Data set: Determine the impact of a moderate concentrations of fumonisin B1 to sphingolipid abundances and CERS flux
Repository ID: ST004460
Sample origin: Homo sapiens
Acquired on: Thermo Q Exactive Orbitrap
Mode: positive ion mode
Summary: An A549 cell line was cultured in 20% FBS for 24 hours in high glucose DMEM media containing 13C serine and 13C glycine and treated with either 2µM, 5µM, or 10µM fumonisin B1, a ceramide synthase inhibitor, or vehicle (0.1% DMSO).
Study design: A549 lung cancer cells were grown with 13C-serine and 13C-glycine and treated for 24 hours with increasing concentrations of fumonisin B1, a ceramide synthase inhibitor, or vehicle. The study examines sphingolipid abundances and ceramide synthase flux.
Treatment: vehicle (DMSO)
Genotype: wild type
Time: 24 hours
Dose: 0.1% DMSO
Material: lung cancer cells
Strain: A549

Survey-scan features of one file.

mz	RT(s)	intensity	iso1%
901.718	936	2.0e5	-
952.824	937	1.2e6	-
907.853	937	1.2e6	32
844.740	937	4.9e5	61
825.695	937	4.5e5	-
896.709	937	3.2e5	-
1286.361	937	3.0e5	-
973.726	937	2.5e5	-
900.715	938	5.6e5	-
1287.360	938	3.9e5	-
699.607	938	2.0e5	-
915.685	939	2.8e5	58
1288.859	939	2.2e5	83
974.730	939	1.9e5	-
664.603	939	4.1e5	-
897.765	939	3.1e5	-
522.561	940	2.8e5	45
906.847	941	1.8e6	-
665.607	941	2.1e5	-
669.558	941	1.9e5	68
1438.982	942	4.4e5	49
911.804	942	3.3e5	-
1415.997	942	3.0e5	88
953.838	942	2.3e5	-
1460.965	942	1.8e5	-
866.818	942	1.9e5	-
994.331	943	3.3e5	-
479.483	943	1.8e5	38
670.635	943	1.6e5	-
1433.024	943	1.0e6	86
1437.979	943	4.8e5	-
995.332	943	3.6e5	78
748.791	943	2.3e5	70
635.598	943	1.5e5	-
890.809	944	1.6e5	-
1459.961	944	1.9e5	-
731.764	945	2.1e5	-
983.884	945	1.9e5	35
1499.985	946	2.2e5	-
1479.005	946	2.1e5	-
903.752	946	1.7e5	-
1475.995	947	1.3e6	88
1454.013	947	6.5e5	94
922.724	947	5.5e5	60
1497.977	947	4.8e5	-
1051.853	947	3.0e5	-
1519.958	947	2.3e5	-
898.770	947	1.9e5	-
1395.008	948	4.8e5	87
1723.468	949	4.5e5	-
967.821	949	3.0e5	74
1377.981	949	1.9e5	-
696.650	950	5.0e5	53
1721.469	950	3.3e5	133
1399.963	950	2.4e5	93
1498.980	951	4.1e5	-
661.614	951	3.3e5	53
1520.962	951	1.8e5	-
1724.468	951	3.2e5	87
1720.468	951	2.1e5	-
1062.942	951	2.0e5	-
856.745	952	1.8e6	-
926.759	952	5.6e5	69
872.720	952	4.0e5	-
1050.850	952	3.5e5	-
701.606	952	2.9e5	-
505.498	953	1.6e5	41
853.796	954	7.4e5	-
549.488	954	4.1e5	-
579.536	954	2.3e5	50
826.698	954	2.3e5	-
724.718	955	2.0e5	-
551.504	955	6.3e5	-
782.724	955	4.7e5	45
882.756	956	2.1e5	54
577.519	957	1.4e6	-
857.748	957	6.0e5	31
344.225	957	1.5e5	-
552.507	957	2.4e5	-
1428.988	958	2.2e5	-
880.797	958	1.9e5	-
1442.013	958	1.8e5	-
1447.962	958	4.3e5	-
1647.450	958	2.3e5	-
1425.979	959	1.3e6	85
929.758	959	7.0e5	67
1403.997	959	6.9e5	87
871.716	959	6.3e5	-
578.523	959	6.3e5	-
1064.303	959	2.4e5	117
1063.946	959	1.8e5	-
945.732	959	2.4e5	-
1684.544	959	1.7e5	-
550.492	959	1.5e5	-
1459.040	960	7.5e5	82
1448.965	960	3.9e5	-
1469.942	960	2.2e5	-
1463.994	960	3.3e5	100
1648.449	960	2.9e5	83
1443.015	961	1.6e5	-
1646.449	961	1.6e5	-
909.790	961	7.9e5	-
1065.803	961	1.8e5	-
986.912	962	5.9e5	72
910.793	963	5.4e5	-
1651.447	964	1.5e5	-
870.755	965	1.8e6	-
722.666	965	5.5e5	59
872.761	965	3.5e5	-
727.622	965	3.3e5	61
875.711	965	2.9e5	55
990.943	965	2.4e5	-
1061.931	966	2.5e5	-
493.498	966	1.8e5	-
871.758	967	1.1e6	-
687.629	967	3.0e5	54
1128.317	968	2.0e6	107
1497.055	968	3.8e5	102
1502.010	969	2.3e5	-
926.730	970	3.2e5	-
999.742	970	2.4e5	86
1499.061	970	1.9e5	-
997.798	970	1.6e5	-
944.771	970	1.2e6	-
1503.013	971	1.9e5	-
916.834	971	1.9e5	-
945.774	972	7.6e5	-
996.793	972	6.0e5	-
925.726	972	5.2e5	-
1060.928	972	3.3e5	-
1433.022	972	2.5e5	42
1032.896	972	1.8e5	-
1497.966	972	2.2e5	-
925.764	972	1.9e5	-
619.543	973	5.1e5	45
614.587	973	4.0e5	49
1431.016	973	1.4e6	51
1474.980	973	8.2e5	-
575.504	973	3.9e5	51
716.625	974	1.7e6	-
1454.001	974	1.2e6	37
955.853	974	9.0e5	-
1495.958	974	4.6e5	-
982.881	974	2.6e5	-
1489.949	974	1.6e5	-
1412.208	974	4.3e5	65
1467.966	974	2.5e5	-
938.818	975	5.1e5	-
979.852	975	3.8e5	-
864.875	975	1.5e5	-
1430.013	976	1.8e6	-
954.849	976	1.4e6	-
922.777	976	9.5e5	23
1475.984	976	4.7e5	-
1001.837	976	4.5e5	-
1496.962	976	4.5e5	-
717.629	976	2.8e5	-
959.806	976	1.8e5	78
1473.976	976	9.6e5	-
735.548	976	7.3e5	56
1411.205	976	4.1e5	-
697.592	976	2.6e5	53
941.700	976	1.7e5	-
1474.477	976	1.7e5	37
978.844	977	8.2e5	-
939.821	977	3.3e5	-
929.836	977	2.2e5	-
1468.969	977	2.1e5	-
991.947	977	2.0e5	-
542.510	980	2.2e5	-
844.784	980	1.7e5	-
1510.356	981	2.5e5	113
1615.466	981	1.9e5	-
729.677	981	1.8e5	58
628.374	981	1.5e5	-
834.700	982	9.9e5	48
843.781	982	3.1e5	-
1609.509	982	2.7e5	135
1815.497	982	1.8e5	-
556.535	982	9.8e5	43
817.720	982	1.5e5	-
838.786	984	4.1e5	-
812.765	984	1.1e6	-
981.789	985	2.9e5	-
977.837	985	1.4e6	-
808.740	988	5.7e5	57
1026.849	988	5.4e5	73
1502.000	989	2.7e5	-
1439.994	989	1.9e5	-
847.758	990	1.2e6	-
1478.010	990	1.5e6	90
839.790	990	2.5e5	-
1437.046	990	1.6e5	40
851.711	991	3.0e5	-
846.755	991	1.9e6	-
1456.028	991	7.0e5	103
1481.020	991	2.6e5	-
1440.997	991	1.7e5	44
1499.992	992	5.5e5	-
1435.040	992	3.6e5	89
848.761	992	3.5e5	28
1521.974	992	2.7e5	87
601.519	992	1.7e5	-
748.697	992	1.6e5	-
1459.038	993	1.7e5	-
1500.996	993	4.6e5	-
982.791	993	2.3e5	-
852.714	993	2.0e5	-
620.566	994	4.2e5	49
1014.943	994	3.2e5	-
771.685	994	9.7e5	-
940.778	995	3.7e5	55
604.538	995	3.2e5	-
776.640	995	2.8e5	28
899.780	995	1.6e5	-
772.688	996	2.8e5	-
775.637	997	5.6e5	-
836.807	997	4.0e5	-
918.844	997	3.6e5	-
1015.947	997	2.6e5	-
942.849	997	1.5e5	-
770.681	998	1.7e6	-
563.540	998	1.6e5	-
976.746	998	2.4e5	44
1429.390	999	1.1e6	50
901.726	999	3.9e5	67
1277.261	999	1.7e5	119
932.865	1000	1.0e6	-
837.810	1000	2.2e5	-
1428.391	1000	1.8e6	-
975.742	1001	3.9e5	-
1068.350	1001	2.3e5	100
1270.217	1002	2.4e5	-
1071.349	1003	1.5e5	-
933.869	1004	7.4e5	34
910.823	1004	1.6e5	-
1462.058	1004	4.9e5	42
1466.010	1004	2.8e5	-
1271.220	1004	2.3e5	51
1007.884	1004	1.6e5	-
928.825	1005	7.9e5	-
931.773	1005	5.2e5	68
867.821	1005	1.9e5	-
642.610	1005	2.5e5	-
937.821	1006	1.8e5	-
661.532	1006	1.7e5	-
882.761	1006	1.9e6	-
603.535	1006	6.4e5	-
1461.055	1006	5.2e5	-
1467.013	1006	2.3e5	-
866.818	1006	2.3e5	-
969.837	1007	3.0e5	82
892.834	1007	2.2e5	-
1006.880	1007	2.1e5	-
371.358	1007	2.3e5	-
1263.173	1007	2.2e5	91
906.814	1010	2.1e5	-
972.752	1010	1.9e5	46
577.519	1011	1.3e6	39
897.732	1011	6.1e5	61
883.763	1011	5.0e5	-
712.645	1011	4.1e5	47
1406.013	1012	7.7e5	81
902.758	1012	3.4e5	62
1099.617	1012	2.0e5	-
955.773	1012	7.6e5	77
1449.976	1012	4.5e5	88
1471.958	1012	2.2e5	84
1427.995	1013	1.2e6	84
1426.049	1013	3.4e5	29
971.749	1013	2.7e5	-
901.806	1014	6.5e5	-
692.626	1014	4.4e5	-
1499.071	1014	2.8e5	88
964.834	1015	2.7e5	-
905.758	1015	1.9e5	-
1313.189	1015	1.7e5	94
612.593	1016	1.8e5	45
695.574	1016	1.7e6	54
711.548	1017	2.9e5	51
691.622	1017	1.7e6	-
1796.488	1019	1.6e5	-
965.837	1020	2.0e5	-
834.756	1021	7.0e5	-
720.666	1021	4.0e5	47
884.769	1021	2.2e5	52
550.593	1022	2.6e5	-
703.622	1023	2.4e5	45
371.163	1023	2.4e5	-
699.669	1023	1.8e5	-
909.773	1024	5.9e5	-
948.793	1024	3.0e5	-
663.629	1024	2.4e5	-
951.742	1024	1.6e5	-
698.666	1025	3.4e5	-
1797.487	1025	1.7e5	-
908.771	1025	9.3e5	-
931.853	1025	7.2e5	-
835.759	1025	4.1e5	-
1475.993	1025	2.3e5	-
910.776	1025	1.7e5	-
1005.869	1026	2.0e5	-
946.787	1027	1.3e6	67
1449.056	1027	1.2e6	90
1454.011	1027	6.1e5	87
1432.029	1027	3.1e5	104
1476.996	1027	2.5e5	-
883.794	1027	2.2e5	-
929.778	1027	2.1e5	-
887.690	1027	1.3e6	66
903.664	1027	4.5e5	59
928.774	1029	2.8e5	-
1004.865	1029	2.6e5	-
507.514	1029	2.2e5	42
1573.432	1029	2.7e5	120
808.776	1029	1.8e5	68
729.638	1031	3.4e5	46
724.682	1032	5.2e5	49
1575.431	1032	2.7e5	-
689.645	1032	2.4e5	-
972.802	1032	1.6e5	62
1001.758	1033	1.8e5	85
1572.431	1033	1.6e5	-
1203.337	1033	1.8e6	91
996.803	1033	1.6e6	80
1202.337	1033	1.5e6	-
935.807	1034	1.8e5	-
922.787	1035	1.3e6	60
930.850	1035	1.1e6	-
998.809	1035	4.4e5	-
1576.430	1035	2.2e5	60
839.790	1036	3.2e5	39
790.838	1036	1.6e5	53
924.793	1037	2.7e5	28
927.743	1038	1.7e5	-
864.803	1038	5.1e5	58
838.787	1038	5.0e5	-
874.778	1041	1.7e5	-
1003.854	1042	1.5e5	-
1480.027	1044	4.6e5	-
981.869	1044	3.2e5	-
533.530	1044	3.2e5	45
914.818	1044	2.9e5	-
550.556	1044	2.8e5	38
1458.045	1044	2.6e5	90
555.512	1044	1.6e5	48
1475.072	1045	9.2e5	88
872.772	1045	8.2e5	60
1502.009	1045	1.8e5	-
1481.030	1046	4.0e5	52
971.791	1046	2.6e5	-
915.822	1046	1.7e5	-
801.695	1046	5.8e5	57
980.866	1046	4.1e5	-
523.473	1046	3.0e5	46
551.504	1046	2.3e5	-
1052.866	1047	1.9e5	-
1503.012	1047	1.7e5	-
822.756	1047	1.7e5	-
1002.850	1048	2.0e5	-
907.774	1049	4.4e5	-
953.838	1049	4.1e5	-
970.788	1050	3.6e5	-
750.698	1051	3.4e5	53
755.653	1051	2.0e5	50
934.787	1052	2.2e5	-
716.635	1054	1.6e6	54
666.619	1055	3.3e5	-
737.564	1055	1.6e5	-
721.591	1056	6.9e5	57
736.648	1057	1.5e6	49
486.457	1057	1.2e6	32
500.473	1057	4.5e5	32
730.687	1057	2.4e5	-
753.626	1057	1.8e5	25
667.623	1057	1.6e5	-
752.622	1059	3.7e5	-
671.575	1059	2.5e5	-
325.126	1060	3.6e5	15
627.537	1072	1.7e5	46
984.562	1074	2.6e5	-
439.886	1081	2.1e5	-
396.899	1096	2.6e5	-
440.863	1097	2.7e5	-
374.917	1101	2.5e5	-
418.881	1104	3.0e5	-
594.846	1108	1.9e5	4
572.864	1111	1.8e5	6
352.935	1112	4.5e5	-
